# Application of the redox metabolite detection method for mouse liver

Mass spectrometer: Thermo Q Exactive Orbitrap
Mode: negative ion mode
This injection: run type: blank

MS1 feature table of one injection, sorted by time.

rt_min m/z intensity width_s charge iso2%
4.15 246.930 1.7e4 24 - -
4.15 94.038 1.4e4 14 - -
4.15 335.052 1.3e4 5 - -
4.18 242.176 1.9e4 11 - -
4.18 372.067 1.9e4 6 - -
4.18 166.066 1.9e4 26 - -
4.18 277.217 1.8e4 20 - -
4.18 173.118 1.6e4 11 - -
4.18 213.150 1.3e4 15 - -
4.18 234.150 1.2e4 12 - -
4.20 328.879 1.9e4 3 - -
4.20 295.207 1.7e4 17 - -
4.20 181.087 1.7e4 11 - -
4.20 123.009 1.6e4 14 - -
4.20 107.036 1.6e4 12 - -
4.20 214.190 1.5e4 8 - -
4.20 168.050 1.4e4 8 - -
4.20 85.004 1.4e4 9 - -
4.23 169.992 2.3e4 15 - -
4.23 398.874 1.6e4 5 - -
4.23 160.970 1.6e4 20 - -
4.23 151.051 1.5e4 30 - -
4.23 236.979 1.4e4 12 - -
4.23 72.970 1.3e4 6 - -
4.25 293.143 2.5e4 7 - -
4.25 197.958 2.3e4 32 - -
4.25 86.025 1.7e4 39 - -
4.25 312.011 1.6e4 15 - -
4.25 163.040 1.6e4 15 - -
4.25 321.174 1.6e4 28 - -
4.25 116.072 1.6e4 21 - -
4.25 315.058 1.5e4 5 - -
4.25 250.153 1.5e4 8 - -
4.25 466.988 1.4e4 9 - -
4.25 325.195 1.3e4 5 - -
4.25 285.271 1.2e4 6 - -
4.25 260.129 1.2e4 14 - -
4.25 202.978 1.2e4 6 - -
4.25 255.219 1.2e4 6 - -
4.25 83.050 1.1e4 9 - -
4.28 166.958 2.5e4 45 - -
4.28 236.079 2.0e4 6 - -
4.28 83.014 1.9e4 11 - -
4.28 313.175 1.9e4 5 - -
4.28 219.940 1.9e4 20 - -
4.28 241.057 1.8e4 5 - -
4.28 409.167 1.7e4 15 - -
4.28 134.865 1.6e4 12 - -
4.28 197.097 1.6e4 9 - -
4.28 130.051 1.5e4 8 - -
4.28 394.965 1.3e4 9 - -
4.28 167.108 1.3e4 9 - -
4.28 221.082 1.3e4 15 - -
4.28 365.177 1.2e4 11 - -
4.28 230.986 1.1e4 13 - -
4.30 212.075 2.5e4 32 - -
4.30 251.096 2.2e4 11 - -
4.30 122.036 1.9e4 14 - -
4.30 139.040 1.7e4 12 - -
4.30 126.056 1.6e4 8 - -
4.30 313.910 1.5e4 5 - -
4.30 174.955 1.5e4 9 - -
4.30 94.030 1.5e4 14 - -
4.30 295.228 1.5e4 6 - -
4.30 130.993 1.4e4 11 - -
4.30 105.960 1.2e4 8 - -
4.30 255.160 1.2e4 12 - -
4.33 206.047 2.2e4 38 - -
4.33 183.139 2.1e4 18 - -
4.33 123.020 1.7e4 9 - -
4.33 101.981 1.7e4 15 - -
4.33 113.097 1.7e4 11 - -
4.33 140.035 1.5e4 14 - -
4.33 431.031 1.4e4 5 - -
4.33 240.059 1.3e4 6 - -
4.33 307.195 1.1e4 15 - -
4.33 279.163 1.1e4 10 - -
4.36 132.868 2.3e4 103 - -
4.36 125.024 2.0e4 23 - -
4.36 380.863 1.5e4 3 - -
4.36 440.861 1.3e4 6 - -
4.36 141.019 1.2e4 6 - -
4.38 123.056 2.3e4 17 - -
4.38 112.999 2.1e4 29 - -
4.38 130.087 2.0e4 23 - -
4.38 207.945 1.8e4 9 - -
4.38 268.924 1.7e4 18 - -
4.38 482.349 1.7e4 6 - -
4.38 295.265 1.6e4 11 - -
4.38 85.004 1.5e4 21 - -
4.38 416.842 1.3e4 5 - -
4.38 299.259 1.2e4 6 - -
4.41 164.003 2.4e4 15 - -
4.41 162.093 2.0e4 23 - -
4.41 123.045 1.9e4 21 - -
4.41 236.125 1.7e4 6 - -
4.41 211.170 1.4e4 9 - -
4.41 84.991 1.3e4 11 - -
4.43 131.035 2.5e4 29 - -
4.43 699.482 2.0e4 6 1 -
4.43 259.955 1.6e4 12 - -
4.43 322.893 1.2e4 8 - -
4.46 213.150 2.5e4 15 - -
4.46 242.176 2.1e4 11 - -
4.46 97.030 1.8e4 106 - -
4.46 355.188 1.7e4 10 - -
4.46 235.134 1.7e4 9 - -
4.46 170.997 1.6e4 6 - -
4.46 116.072 1.5e4 8 - -
4.46 241.181 1.2e4 3 - -
4.48 149.061 2.5e4 17 - -
4.48 143.035 2.2e4 11 - -
4.48 321.896 2.0e4 5 - -
4.48 122.036 2.0e4 11 - -
4.48 145.087 1.9e4 42 - -
4.48 179.072 1.8e4 9 - -
4.48 112.999 1.6e4 8 - -
4.48 359.892 1.2e4 17 - -
4.48 219.164 1.2e4 8 - -
4.51 239.129 1.6e4 17 - -
4.51 381.374 1.6e4 11 - -
4.51 227.165 1.5e4 12 - -
4.51 94.030 1.5e4 12 - -
4.51 353.343 1.3e4 6 - -
4.51 119.050 1.3e4 6 - -
4.51 230.986 1.3e4 9 - -
4.51 75.045 1.3e4 8 - -
4.51 197.097 1.2e4 8 - -
4.51 159.973 1.2e4 6 - -
4.51 207.103 1.1e4 12 - -
4.53 130.051 1.7e4 8 - -
4.53 240.059 1.6e4 4 - -
4.53 421.227 1.6e4 8 - -
4.53 181.087 1.5e4 6 - -
4.53 130.096 1.5e4 17 - -
4.53 224.028 1.5e4 15 - -
4.53 251.165 1.2e4 15 - -
4.53 299.149 1.2e4 9 - -
4.53 251.148 1.1e4 8 - -
4.56 114.020 2.1e4 6 - -
4.56 236.979 2.0e4 17 - -
4.56 236.079 1.5e4 9 - -
4.56 211.145 1.3e4 17 - -
4.56 303.200 1.1e4 5 - -
4.58 206.163 1.7e4 14 - -
4.58 234.150 1.6e4 12 - -
4.58 275.936 1.5e4 3 - -
4.58 207.945 1.4e4 15 - -
4.61 233.191 2.1e4 9 - -
4.61 163.077 1.8e4 81 - -
4.61 151.051 1.7e4 8 - -
4.61 194.989 1.4e4 6 - -
4.61 191.129 1.3e4 8 - -
4.61 102.064 1.3e4 18 - -
4.63 96.970 1.9e4 9 - -
4.63 188.952 1.5e4 6 - -
4.63 139.077 1.4e4 17 - -
4.63 174.955 1.4e4 12 - -
4.63 305.249 1.2e4 11 - -
4.66 179.056 2.2e4 39 - -
4.66 123.009 2.1e4 15 - -
4.66 187.061 2.1e4 57 - -
4.66 197.155 2.1e4 45 - -
4.66 259.921 1.7e4 17 - -
4.66 376.862 1.5e4 14 - -
4.66 373.064 1.2e4 6 - -
4.68 372.067 1.7e4 10 - -
4.68 219.940 1.7e4 9 - -
4.68 188.093 1.7e4 14 - -
4.68 108.046 1.4e4 23 - -
4.68 163.040 1.4e4 18 - -
4.68 241.057 1.4e4 12 - -
4.68 163.908 1.4e4 6 - -
4.68 178.096 1.3e4 8 - -
4.68 307.195 1.3e4 13 - -
4.68 112.004 1.2e4 6 - -
4.68 365.177 1.1e4 15 - -
4.71 123.057 2.5e4 18 - -
4.71 154.015 2.3e4 21 - -
4.71 168.050 1.7e4 20 - -
4.71 116.035 1.4e4 6 - -
4.71 152.072 1.4e4 6 - -
4.71 166.051 1.2e4 8 - -
4.71 380.863 1.1e4 6 - -
4.73 180.034 2.5e4 68 - -
4.73 131.037 1.7e4 9 - -
4.73 113.097 1.6e4 23 - -
4.73 86.025 1.5e4 14 - -
4.73 214.190 1.4e4 8 - -
4.73 123.020 1.3e4 6 - -
4.73 313.931 1.2e4 6 - -
4.76 153.992 1.8e4 14 - -
4.76 126.020 1.3e4 6 - -
4.76 341.206 1.2e4 17 - -
4.76 466.989 1.1e4 8 - -
4.78 105.056 2.4e4 36 - -
4.78 279.907 1.3e4 8 - -
4.78 482.349 1.3e4 3 - -
4.78 194.989 1.2e4 6 - -
4.78 75.045 1.2e4 6 - -
